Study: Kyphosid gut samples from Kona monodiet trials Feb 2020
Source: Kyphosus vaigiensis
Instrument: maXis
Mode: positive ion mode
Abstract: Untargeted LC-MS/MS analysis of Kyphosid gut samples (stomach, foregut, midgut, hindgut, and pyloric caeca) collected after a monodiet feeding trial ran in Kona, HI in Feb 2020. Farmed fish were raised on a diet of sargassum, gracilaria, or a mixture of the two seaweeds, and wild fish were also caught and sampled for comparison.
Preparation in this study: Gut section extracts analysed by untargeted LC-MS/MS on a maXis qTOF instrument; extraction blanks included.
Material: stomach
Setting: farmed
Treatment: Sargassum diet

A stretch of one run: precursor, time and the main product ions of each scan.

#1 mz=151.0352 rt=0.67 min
mz                RelativeIntensity
===================================
82.0134           0.26
84.0093           0.06
86.9922           1.00
87.9930           0.09
88.9894           0.10
96.9876           0.30
100.0248          0.29
105.0032          0.66
106.0019          0.05
107.0014          0.06
109.0502          0.06
110.0074          0.49
111.0084          0.14
112.0085          0.06
118.0351          0.10
119.0352          0.10
123.0134          0.31
125.0109          0.05
128.0190          0.58
129.0194          0.15
133.0514          0.12
135.0291          0.08
146.0295          0.20

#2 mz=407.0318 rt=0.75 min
mz                RelativeIntensity
===================================
117.0401          0.28
127.0241          0.63
135.0497          0.22
137.0259          0.20
145.0348          1.00
146.0364          0.23
147.0337          0.19
157.0709          0.19
159.0500          0.19
163.0446          0.60
167.0551          0.29
169.0341          0.25
171.0144          0.27
171.0508          0.17
183.0524          0.21
185.0666          0.44
187.0457          0.31
189.0249          0.31
195.0496          0.48
201.0616          0.28
203.0790          0.18
211.0453          0.60
213.0612          0.83
215.0579          0.17
229.0567          0.28
239.0408          0.41
255.0370          0.20
257.0522          0.20

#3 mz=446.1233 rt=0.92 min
mz                RelativeIntensity
===================================
130.0513          0.07
155.0165          1.00
156.0211          0.06
157.0155          0.07
182.0258          0.10
195.0120          0.06
208.0432          0.07
211.0037          0.04
228.0306          0.05
237.0232          0.10
254.0509          0.07
271.0747          0.11
272.0785          0.04
300.0555          0.12
317.0827          0.18
337.0881          0.05
428.1098          0.06

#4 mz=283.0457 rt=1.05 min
mz                RelativeIntensity
===================================
84.9594           0.07
110.0341          0.04
135.0308          0.13
149.0229          0.04
152.0569          1.00
153.0417          0.15
165.0187          0.09
193.0144          0.07
218.9850          0.06
247.0239          0.05

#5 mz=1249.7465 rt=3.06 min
mz                RelativeIntensity
===================================
85.0272           0.06
97.0284           0.03
127.0382          0.06
145.0503          0.29
146.0552          0.03
163.0604          0.47
164.0666          0.04
289.0919          0.06
325.1145          1.00
326.1171          0.13
327.1210          0.04
451.1412          0.03
487.1690          0.25
488.1668          0.04
649.2133          0.08
650.2180          0.03
811.2703          0.03

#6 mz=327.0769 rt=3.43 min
mz                RelativeIntensity
===================================
120.0837          0.06
134.0475          0.67
135.0506          0.11
149.0692          0.14
159.0561          0.06
175.0734          0.30
247.1205          1.00
248.1258          0.05

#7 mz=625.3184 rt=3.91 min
mz                RelativeIntensity
===================================
289.9456          0.01
331.9569          0.01
393.9708          0.03
413.9770          0.02
415.9735          0.02
455.9872          0.03
475.9945          0.03
477.9916          0.06
540.0068          0.13
541.0070          0.02
558.0187          0.04
622.0294          1.00
623.0319          0.28

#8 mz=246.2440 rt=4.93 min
mz                RelativeIntensity
===================================
88.0747           0.09
102.0912          0.07
184.2055          0.04
202.2166          0.05
228.2324          0.21
244.2097          0.07
246.2451          1.00

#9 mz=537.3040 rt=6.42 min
mz                RelativeIntensity
===================================
216.9223          0.04
535.2874          0.14
537.3038          1.00

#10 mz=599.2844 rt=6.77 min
mz                RelativeIntensity
===================================
104.9905          0.05
137.0175          0.04
160.9811          0.10
200.9559          0.07
251.0487          0.04
349.2106          0.11
350.2148          0.03
539.2562          0.03
583.2691          0.03
599.2793          1.00

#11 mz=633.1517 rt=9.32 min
mz                RelativeIntensity
===================================
145.0506          0.12
184.8875          0.05
633.1503          1.00

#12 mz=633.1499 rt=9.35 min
mz                RelativeIntensity
===================================
145.0502          0.03
184.8894          0.05
223.0611          0.03
225.0503          0.02
285.8257          0.02
357.0709          0.03
633.1495          1.00

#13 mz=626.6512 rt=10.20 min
mz                RelativeIntensity
===================================
125.9918          0.07
190.9026          0.49
191.9001          0.09
208.9112          0.06
288.9995          0.09
331.9513          0.08
478.9932          0.05
541.0043          0.13
542.0124          0.06
559.0247          0.07
623.0324          1.00
624.0364          0.75
625.0363          0.06

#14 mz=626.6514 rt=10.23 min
mz                RelativeIntensity
===================================
190.9030          0.22
191.9011          0.06
288.9977          0.10
456.9896          0.11
477.0049          0.07
477.9885          0.06
478.9952          0.13
540.0090          0.07
541.0115          0.16
542.0134          0.05
559.0260          0.08
623.0338          1.00
624.0340          0.82
625.0370          0.14

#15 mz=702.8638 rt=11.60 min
mz                RelativeIntensity
===================================
90.9763           0.06
158.9644          0.26
159.9695          0.01
200.9532          0.04
226.9520          1.00
227.9534          0.03
294.9412          0.05
362.9277          0.16
430.9102          0.05

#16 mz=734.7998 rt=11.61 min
mz                RelativeIntensity
===================================
90.9759           0.07
158.9644          0.31
200.9541          0.05
216.9203          0.02
226.9518          1.00
227.9554          0.05
294.9391          0.04
362.9277          0.11
430.9121          0.04
673.4952          0.02
674.4961          0.02
691.5017          0.04

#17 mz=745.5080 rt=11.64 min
mz                RelativeIntensity
===================================
83.0599           1.00
84.0627           0.09
158.9644          0.09
200.9524          0.39
226.9539          0.28
270.9731          0.05
336.9260          0.21
336.9642          0.05

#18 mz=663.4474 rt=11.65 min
mz                RelativeIntensity
===================================
90.9763           0.17
158.9643          0.49
200.9535          0.04
226.9516          1.00
227.9563          0.03
252.8798          0.03
294.9386          0.03
362.9298          0.03
439.2060          0.07
495.2683          0.25
496.2695          0.05
551.3270          0.19
552.3271          0.05
607.3909          0.07
608.3912          0.03
663.4385          0.03

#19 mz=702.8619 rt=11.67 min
mz                RelativeIntensity
===================================
90.9758           0.08
158.9639          0.26
162.0501          0.02
200.9529          0.04
226.9527          1.00
227.9556          0.04
228.9574          0.02
294.9400          0.07
362.9245          0.18
430.9151          0.04

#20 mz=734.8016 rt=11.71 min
mz                RelativeIntensity
===================================
90.9761           0.13
135.0027          0.02
158.9643          0.30
200.9521          0.03
226.9516          1.00
227.9556          0.04
294.9406          0.07
362.9269          0.15
363.9261          0.02
430.9138          0.05
673.4980          0.03
691.5054          0.04

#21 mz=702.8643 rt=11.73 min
mz                RelativeIntensity
===================================
90.9767           0.11
158.9644          0.30
159.9663          0.02
200.9520          0.03
226.9522          1.00
227.9557          0.03
228.9551          0.03
294.9409          0.05
362.9269          0.16
430.9135          0.06

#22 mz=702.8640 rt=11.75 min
mz                RelativeIntensity
===================================
90.9759           0.06
123.0409          0.01
158.9654          0.26
200.9524          0.03
226.9524          1.00
227.9569          0.03
228.9534          0.02
294.9380          0.03
362.9286          0.17
430.9163          0.05

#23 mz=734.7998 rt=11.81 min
mz                RelativeIntensity
===================================
90.9762           0.10
158.9637          0.28
200.9556          0.02
226.9522          1.00
227.9547          0.03
228.9581          0.02
294.9388          0.06
362.9250          0.11
420.8912          0.02
430.9104          0.07
498.8976          0.02
673.5024          0.02
691.5063          0.02

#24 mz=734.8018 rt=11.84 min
mz                RelativeIntensity
===================================
90.9770           0.08
158.9642          0.28
200.9545          0.02
226.9519          1.00
227.9540          0.03
228.9534          0.01
294.9400          0.03
362.9256          0.14
430.9112          0.03
673.4919          0.01
691.5117          0.03
692.5110          0.02

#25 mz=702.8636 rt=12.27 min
mz                RelativeIntensity
===================================
90.9763           0.08
158.9643          0.27
200.9563          0.04
216.9230          0.01
226.9521          1.00
227.9566          0.04
228.9551          0.02
294.9401          0.08
362.9249          0.16
430.9148          0.07

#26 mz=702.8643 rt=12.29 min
mz                RelativeIntensity
===================================
90.9755           0.09
158.9638          0.28
200.9516          0.06
226.9518          1.00
227.9591          0.01
228.9532          0.01
243.9426          0.01
294.9405          0.07
336.9189          0.01
362.9281          0.13
363.9306          0.01
430.9157          0.04

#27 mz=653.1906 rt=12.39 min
mz                RelativeIntensity
===================================
90.9753           0.11
158.9639          0.39
174.9532          0.18
200.9524          0.72
226.9525          0.64
242.9384          0.07
268.9389          0.03
310.9279          0.17
329.0870          0.08
336.9274          0.28
347.0955          0.28
348.0982          0.04
362.9230          0.07
378.9157          0.08
404.9144          0.12
430.9135          0.04
446.9009          0.03
447.1600          0.02
448.1687          0.03
472.9060          0.07
530.8655          0.02
540.8885          0.04
653.1913          1.00
